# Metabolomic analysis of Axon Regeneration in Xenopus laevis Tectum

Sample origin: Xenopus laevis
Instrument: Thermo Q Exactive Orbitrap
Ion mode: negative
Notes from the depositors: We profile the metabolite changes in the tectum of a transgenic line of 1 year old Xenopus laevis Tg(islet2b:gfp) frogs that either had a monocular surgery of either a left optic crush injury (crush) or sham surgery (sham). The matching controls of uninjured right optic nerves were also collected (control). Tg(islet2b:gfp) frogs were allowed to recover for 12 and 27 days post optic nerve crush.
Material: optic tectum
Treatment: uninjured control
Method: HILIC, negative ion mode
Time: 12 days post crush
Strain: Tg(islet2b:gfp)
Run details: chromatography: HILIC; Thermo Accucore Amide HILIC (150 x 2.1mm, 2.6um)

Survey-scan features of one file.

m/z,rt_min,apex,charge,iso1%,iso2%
328.1282,3.59,9.0e4,-,-,-
345.1836,3.59,7.1e4,-,-,-
105.9593,3.59,6.9e4,-,-,-
220.0995,3.59,6.7e4,-,-,-
118.0135,3.61,1.2e5,-,-,-
128.0343,3.61,8.4e4,-,-,-
824.5455,3.61,6.3e4,-,-,-
216.9002,3.61,5.6e4,-,-,-
126.9040,3.61,4.8e4,-,-,-
789.4178,3.62,1.1e5,-,-,-
87.7165,3.62,8.1e4,-,-,-
87.7147,3.62,7.7e4,-,-,-
130.0135,3.64,8.7e4,-,-,-
155.9697,3.64,8.6e4,-,-,-
181.8369,3.64,7.3e4,-,-,-
166.0615,3.64,5.9e4,-,-,-
178.9767,3.66,2.1e5,-,-,-
223.7983,3.66,8.4e4,-,-,-
168.9887,3.66,7.8e4,-,-,-
501.2822,3.68,2.0e5,-,-,-
293.1762,3.68,2.0e5,-,-,-
155.8733,3.68,1.9e5,-,-,-
165.0004,3.68,1.9e5,-,-,-
209.8334,3.68,1.8e5,-,-,-
123.9010,3.68,1.3e5,-,-,-
194.9881,3.68,1.2e5,-,-,-
287.1517,3.68,1.1e5,-,-,-
142.8957,3.68,1.1e5,-,-,-
119.9927,3.68,9.3e4,-,-,-
243.7551,3.68,9.0e4,-,-,-
188.9325,3.68,8.4e4,-,-,-
325.1845,3.68,8.0e4,-,-,-
526.2943,3.68,7.3e4,-,-,-
73.9693,3.68,5.5e4,-,-,-
179.8397,3.68,4.9e4,-,-,-
111.0188,3.69,2.0e5,-,-,-
224.8267,3.69,1.8e5,-,-,-
222.8296,3.69,1.5e5,-,-,-
214.8796,3.69,7.4e4,-,-,-
97.0283,3.69,6.9e4,-,-,-
176.8167,3.69,6.7e4,-,-,-
239.7602,3.69,5.4e4,-,-,-
133.0397,3.71,1.2e5,-,-,-
107.0224,3.71,7.2e4,-,-,-
146.0450,3.71,6.2e4,-,-,-
126.0298,3.71,5.8e4,-,-,-
993.7635,3.71,5.3e4,-,-,-
90.9748,3.73,5.3e4,-,-,-
122.0237,3.75,6.0e4,-,-,-
116.9273,3.76,1.6e5,-,-,-
91.0211,3.76,1.4e5,-,-,-
789.4379,3.76,1.1e5,-,-,-
87.7151,3.76,1.1e5,-,-,-
634.9542,3.76,4.5e4,-,-,-
131.0339,3.78,2.1e5,-,-,-
117.0546,3.78,1.4e5,-,-,-
187.0970,3.78,1.2e5,-,-,-
98.0235,3.78,9.4e4,-,-,-
102.0184,3.78,9.1e4,-,-,-
992.8543,3.78,5.7e4,-,-,-
138.9794,3.80,7.3e4,-,-,-
161.0447,3.80,6.2e4,-,-,-
478.2943,3.82,1.4e5,-,-,-
162.0859,3.82,1.2e5,-,-,-
993.7379,3.82,5.7e4,-,-,-
264.1356,3.83,1.6e5,-,-,-
135.9700,3.83,1.4e5,-,-,-
179.8621,3.83,1.4e5,-,-,-
178.8147,3.83,1.3e5,-,-,-
228.9940,3.83,1.1e5,-,-,-
245.9473,3.83,1.1e5,-,-,-
452.2788,3.83,5.8e4,-,-,-
309.1017,3.83,4.5e4,-,-,-
167.8359,3.85,7.4e4,-,-,-
87.7129,3.87,1.2e5,-,-,-
85.0030,3.87,1.2e5,-,-,-
243.7553,3.87,5.1e4,-,-,-
138.8592,3.88,2.2e5,-,-,-
391.1893,3.88,2.0e5,-,-,-
172.0937,3.88,1.6e5,-,-,-
258.0466,3.88,1.6e5,-,-,-
293.0069,3.88,1.1e5,-,-,-
345.1836,3.88,1.0e5,-,-,-
287.1516,3.88,9.6e4,-,-,-
166.0138,3.88,7.4e4,-,-,-
526.2850,3.88,7.2e4,-,-,-
542.3376,3.88,6.3e4,-,-,-
241.7580,3.88,4.9e4,-,-,-
588.3314,3.90,2.0e5,-,-,-
311.9750,3.90,1.5e5,-,-,-
564.3312,3.90,7.5e4,-,-,-
146.0450,3.90,7.2e4,-,-,-
157.0498,3.90,5.7e4,-,-,-
313.0794,3.90,5.7e4,-,-,-
128.9319,3.92,1.1e5,-,-,-
127.0139,3.92,9.2e4,-,-,-
159.0655,3.92,8.1e4,-,-,-
206.8712,3.92,6.7e4,-,-,-
113.0233,3.94,1.4e5,-,-,-
267.0737,3.94,1.3e5,-,-,-
155.8733,3.94,1.1e5,-,-,-
87.7185,3.94,8.0e4,-,-,-
126.9040,3.94,5.7e4,-,-,-
261.1440,3.94,5.6e4,-,-,-
138.0187,3.95,1.6e5,-,-,-
586.3158,3.95,1.4e5,-,-,-
480.3100,3.95,9.8e4,-,-,-
344.9793,3.95,8.2e4,-,-,-
589.3348,3.95,7.3e4,-,-,-
114.0185,3.95,7.3e4,-,-,-
164.0556,3.95,5.4e4,-,-,-
144.9225,3.95,4.9e4,-,-,-
191.9289,3.95,4.3e4,-,-,-
130.0499,3.97,1.4e5,-,-,-
127.0390,3.97,1.2e5,-,-,-
162.0189,3.97,4.9e4,-,-,-
115.0390,3.99,2.1e5,-,-,-
72.9918,3.99,1.5e5,-,-,-
91.4906,3.99,1.5e5,-,-,-
90.5177,3.99,1.4e5,-,-,-
158.0814,3.99,1.1e5,-,-,-
160.0221,3.99,8.7e4,-,-,-
144.0293,3.99,8.6e4,-,-,-
249.9419,4.01,1.5e5,-,-,-
144.9909,4.01,1.4e5,-,-,-
143.0340,4.01,1.2e5,-,-,-
179.8622,4.01,1.1e5,-,-,-
216.9000,4.01,4.5e4,-,-,-
214.8796,4.02,1.4e5,-,-,-
170.0716,4.02,9.4e4,-,-,-
124.9829,4.04,1.3e5,-,-,-
236.0869,4.06,1.7e5,-,-,-
87.7147,4.06,1.1e5,-,-,-
196.0722,4.06,6.7e4,-,-,-
325.1845,4.06,5.8e4,-,-,-
253.8269,4.08,8.5e4,-,-,-
150.0412,4.08,6.6e4,-,-,-
123.0190,4.08,5.8e4,-,-,-
140.9851,4.11,2.1e5,-,-,-
145.9408,4.11,1.6e5,-,-,-
219.0904,4.11,1.2e5,-,-,-
182.9880,4.11,7.2e4,-,-,-
142.0136,4.11,7.1e4,-,-,-
314.1126,4.11,6.0e4,-,-,-
106.0215,4.13,2.0e5,-,-,-
158.9777,4.13,1.4e5,-,-,-
138.0115,4.13,8.5e4,-,-,-
556.3179,4.13,8.4e4,-,-,-
90.5182,4.13,6.8e4,-,-,-
135.0289,4.15,1.5e5,-,-,-
138.9794,4.15,1.1e5,-,-,-
112.9981,4.15,1.0e5,-,-,-
530.3022,4.15,7.6e4,-,-,-
133.0133,4.15,7.6e4,-,-,-
126.9348,4.16,1.4e5,-,-,-
128.0172,4.16,8.8e4,-,-,-
159.8592,4.16,8.6e4,-,-,-
345.1835,4.16,6.1e4,-,-,-
386.0747,4.16,4.7e4,-,-,-
215.8681,4.18,1.7e5,-,-,-
328.1282,4.18,9.6e4,-,-,-
163.8461,4.20,2.0e5,-,-,-
222.0801,4.20,1.9e5,-,-,-
381.1604,4.20,1.8e5,-,-,-
250.1117,4.20,1.6e5,-,-,-
87.7158,4.20,1.4e5,-,-,-
114.9887,4.20,7.2e4,-,-,-
194.9238,4.20,5.8e4,-,-,-
166.0615,4.20,5.7e4,-,-,-
196.8423,4.22,1.8e5,-,-,-
198.8393,4.22,1.8e5,-,-,-
236.0959,4.22,1.5e5,-,-,-
202.8021,4.22,1.3e5,-,-,-
203.9468,4.22,1.2e5,-,-,-
172.8671,4.22,9.5e4,-,-,-
224.0772,4.22,8.3e4,-,-,-
165.8431,4.22,7.3e4,-,-,-
238.0930,4.22,6.7e4,-,-,-
126.0299,4.22,4.1e4,-,-,-
159.8444,4.23,1.4e5,-,-,-
176.8363,4.23,1.2e5,-,-,-
178.8333,4.23,1.2e5,-,-,-
129.0183,4.23,1.1e5,-,-,-
82.9778,4.23,8.8e4,-,-,-
116.0342,4.25,1.6e5,-,-,-
179.9021,4.25,1.2e5,-,-,-
87.7168,4.25,1.0e5,-,-,-
131.0703,4.25,7.0e4,-,-,-
528.2868,4.25,5.4e4,-,-,-
217.8653,4.27,1.5e5,-,-,-
157.8622,4.27,1.2e5,-,-,-
125.0233,4.29,2.0e5,-,-,-
179.8413,4.29,1.2e5,-,-,-
182.8961,4.29,1.0e5,-,-,-
199.7995,4.30,1.3e5,-,-,-
101.0232,4.30,1.2e5,-,-,-
91.4907,4.30,1.1e5,-,-,-
87.7182,4.32,1.6e5,-,-,-
123.9010,4.32,6.8e4,-,-,-
90.9789,4.34,2.0e5,-,-,-
91.0721,4.34,1.5e5,-,-,-
90.9321,4.34,1.0e5,-,-,-
162.8351,4.34,8.3e4,-,-,-
898.3378,4.34,4.9e4,-,-,-
126.9793,4.36,1.1e5,-,-,-
180.0521,4.36,8.7e4,-,-,-
145.0133,4.36,7.5e4,-,-,-
164.9265,4.36,5.7e4,-,-,-
297.9592,4.37,1.7e5,-,-,-
87.7168,4.37,1.2e5,-,-,-
134.0715,4.37,7.2e4,-,-,-
114.0185,4.37,6.6e4,-,-,-
144.0657,4.37,5.4e4,-,-,-
209.0613,4.39,7.3e4,-,-,-
87.7210,4.39,6.8e4,-,-,-
992.0449,4.39,5.7e4,-,-,-
197.8132,4.41,1.4e5,-,-,-
112.9982,4.41,1.0e5,-,-,-
94.9894,4.41,9.4e4,-,-,-
133.0132,4.41,5.2e4,-,-,-
195.8156,4.43,1.6e5,-,-,-
91.0950,4.43,1.2e5,-,-,-
879.1748,4.43,6.5e4,-,-,-
130.0135,4.44,1.7e5,-,-,-
246.1248,4.44,1.5e5,-,-,-
119.0339,4.44,1.3e5,-,-,-
789.4369,4.44,9.9e4,-,-,-
81.9769,4.46,1.4e5,-,-,-
497.7264,4.46,9.9e4,-,-,-
240.1089,4.46,9.9e4,-,-,-
102.9556,4.46,8.7e4,-,-,-
211.8305,4.48,1.3e5,-,-,-
181.0807,4.48,1.0e5,-,-,-
720.3096,4.48,9.0e4,-,-,-
171.1020,4.48,5.9e4,-,-,-
112.0029,4.50,7.6e4,-,-,-
134.8937,4.51,1.6e5,-,-,-
103.0025,4.51,1.2e5,-,-,-
144.9226,4.51,7.2e4,-,-,-
992.7579,4.51,5.1e4,-,-,-
158.8501,4.51,3.6e4,-,-,-
134.0462,4.53,1.6e5,-,-,-
98.0235,4.53,1.4e5,-,-,-
155.8648,4.53,9.9e4,-,-,-
196.1075,4.53,6.1e4,-,-,-
261.8131,4.55,6.6e4,-,-,-
102.0184,4.57,1.1e5,-,-,-
87.7208,4.57,6.4e4,-,-,-
224.0771,4.57,5.6e4,-,-,-
789.4712,4.58,1.1e5,-,-,-
153.8677,4.60,1.3e5,-,-,-
128.0172,4.60,1.0e5,-,-,-
87.7196,4.60,1.0e5,-,-,-
160.0221,4.60,6.0e4,-,-,-
157.0498,4.62,5.7e4,-,-,-
126.0298,4.62,5.5e4,-,-,-
90.5183,4.64,9.4e4,-,-,-
149.0235,4.64,5.8e4,-,-,-
134.0715,4.64,3.8e4,-,-,-
91.0519,4.65,1.6e5,-,-,-
91.0720,4.65,1.6e5,-,-,-
179.8397,4.65,1.6e5,-,-,-
195.8056,4.65,1.5e5,-,-,-
256.8219,4.65,1.0e5,-,-,-
102.9556,4.65,9.7e4,-,-,-
90.9640,4.65,8.3e4,-,-,-
182.9880,4.65,6.9e4,-,-,-
197.8025,4.67,1.9e5,-,-,-
236.0960,4.67,1.6e5,-,-,-
215.1381,4.67,1.4e5,-,-,-
258.0467,4.67,1.3e5,-,-,-
177.8648,4.67,6.9e4,-,-,-
159.8593,4.67,6.6e4,-,-,-
879.1751,4.67,6.2e4,-,-,-
225.8971,4.67,5.7e4,-,-,-
293.1762,4.67,4.8e4,-,-,-
87.7185,4.69,1.2e5,-,-,-
215.8682,4.70,2.0e5,-,-,-
265.8511,4.70,1.2e5,-,-,-
201.1223,4.70,1.2e5,-,-,-
126.9793,4.70,1.1e5,-,-,-
252.1088,4.70,6.4e4,-,-,-
992.6444,4.70,6.4e4,-,-,-
114.0185,4.70,5.8e4,-,-,-
87.7141,4.74,1.3e5,-,-,-
258.8192,4.74,9.4e4,-,-,-
119.9927,4.74,7.2e4,-,-,-
181.8368,4.76,1.8e5,-,-,-
156.0559,4.76,1.5e5,-,-,-
495.7297,4.76,1.1e5,-,-,-
503.7177,4.76,6.1e4,-,-,-
135.9700,4.76,5.6e4,-,-,-
165.8358,4.76,5.5e4,-,-,-
250.1118,4.77,1.3e5,-,-,-
91.4910,4.77,1.0e5,-,-,-
194.9238,4.77,1.0e5,-,-,-
789.4448,4.77,9.6e4,-,-,-
191.9294,4.77,7.9e4,-,-,-
177.8441,4.81,1.9e5,-,-,-
197.8131,4.81,1.9e5,-,-,-
501.7207,4.81,1.5e5,-,-,-
789.4256,4.81,1.2e5,-,-,-
469.7128,4.81,1.1e5,-,-,-
155.8734,4.81,1.1e5,-,-,-
443.6786,4.81,8.9e4,-,-,-
182.8961,4.81,7.7e4,-,-,-
91.4902,4.81,6.3e4,-,-,-
299.8664,4.81,6.0e4,-,-,-
180.8990,4.83,2.1e5,-,-,-
138.8592,4.83,2.0e5,-,-,-
439.6848,4.83,1.3e5,-,-,-
206.8398,4.83,8.2e4,-,-,-
90.5179,4.83,7.0e4,-,-,-
789.4086,4.83,5.4e4,-,-,-
188.9326,4.84,1.8e5,-,-,-
441.6817,4.84,1.4e5,-,-,-
253.8269,4.84,8.0e4,-,-,-
467.7158,4.84,7.3e4,-,-,-
91.8757,4.84,7.2e4,-,-,-
415.6471,4.84,6.9e4,-,-,-
267.8481,4.91,6.1e4,-,-,-
175.0605,4.97,3.0e4,-,-,-
195.8162,4.97,3.0e4,-,-,-
180.0523,4.97,1.1e4,-,-,-
128.8771,4.98,3.6e4,-,-,-
191.9297,4.98,2.7e4,-,-,-
87.7177,4.98,2.7e4,-,-,-
386.0752,4.98,2.5e4,-,-,-
107.0225,4.98,2.5e4,-,-,-
254.1248,4.98,2.0e4,-,-,-
122.0238,4.98,1.5e4,-,-,-
83.9741,4.98,1.3e4,-,-,-
123.9011,5.02,1.6e5,-,-,-
223.8493,5.02,1.3e5,-,-,-
195.8057,5.02,1.2e5,-,-,-
161.8491,5.02,1.1e5,-,-,-
197.8123,5.02,1.0e5,-,-,-
156.0559,5.02,7.8e4,-,-,-
222.0802,5.02,6.9e4,-,-,-
125.8993,5.02,6.9e4,-,-,-
236.0960,5.02,6.8e4,-,-,-
246.1249,5.02,6.2e4,-,-,-
199.8086,5.02,4.8e4,-,-,-
879.1745,5.02,4.4e4,-,-,-
208.8369,5.02,4.2e4,-,-,-
160.8379,5.02,4.0e4,-,-,-
206.0126,5.02,3.8e4,-,-,-
299.8664,5.02,3.4e4,-,-,-
224.0773,5.02,3.4e4,-,-,-
898.3374,5.02,3.3e4,-,-,-
104.9528,5.02,3.3e4,-,-,-
297.8695,5.02,3.2e4,-,-,-
209.0615,5.02,2.8e4,-,-,-
257.0531,5.02,2.7e4,-,-,-
238.8582,5.02,2.4e4,-,-,-
236.0871,5.02,2.2e4,-,-,-
168.8748,5.02,2.2e4,-,-,-
181.8994,5.02,1.8e4,-,-,-
128.9586,5.04,1.7e5,-,-,-
84.9499,5.04,8.4e4,-,-,-
91.0181,5.04,7.7e4,-,-,-
197.8024,5.04,5.1e4,-,-,-
92.9268,5.04,4.6e4,-,-,-
91.0214,5.04,3.5e4,-,-,-
91.0522,5.04,1.7e4,-,-,-
131.0704,5.04,1.6e4,-,-,-
90.9931,5.16,2.0e5,-,-,-
130.0501,5.16,1.6e5,-,-,-
91.0258,5.16,6.7e4,-,-,-
92.9270,5.16,5.6e4,-,-,-
170.8719,5.16,4.4e4,-,-,-
191.9287,5.16,2.6e4,-,-,-
144.9226,5.16,1.8e4,-,-,-
91.4911,5.16,1.6e4,-,-,-
127.0392,5.16,1.5e4,-,-,-
128.0344,5.16,1.4e4,-,-,-
75.0076,5.18,1.3e5,-,-,-
140.9854,5.18,1.2e5,-,-,-
159.8446,5.18,9.2e4,-,-,-
188.9327,5.18,8.4e4,-,-,-
215.8685,5.18,5.5e4,-,-,-
194.9240,5.18,4.7e4,-,-,-
184.0742,5.18,4.7e4,-,-,-
142.8959,5.18,2.4e4,-,-,-
96.9591,5.18,2.3e4,-,-,-
260.1408,5.19,2.1e5,-,-,-
68.9945,5.19,2.1e5,-,-,-
169.8735,5.19,2.0e5,-,-,-
235.9263,5.19,2.0e5,-,-,-
182.0221,5.19,2.0e5,-,-,-
157.8719,5.19,1.9e5,-,-,-
196.9467,5.19,1.8e5,-,-,-
186.8832,5.19,1.6e5,-,-,-
179.9023,5.19,1.6e5,-,-,-
174.9555,5.19,1.5e5,-,-,-
244.9857,5.19,1.5e5,-,-,-
238.8585,5.19,1.4e5,-,-,-
258.0470,5.19,1.4e5,-,-,-
223.7989,5.19,1.3e5,-,-,-
162.9818,5.19,1.3e5,-,-,-
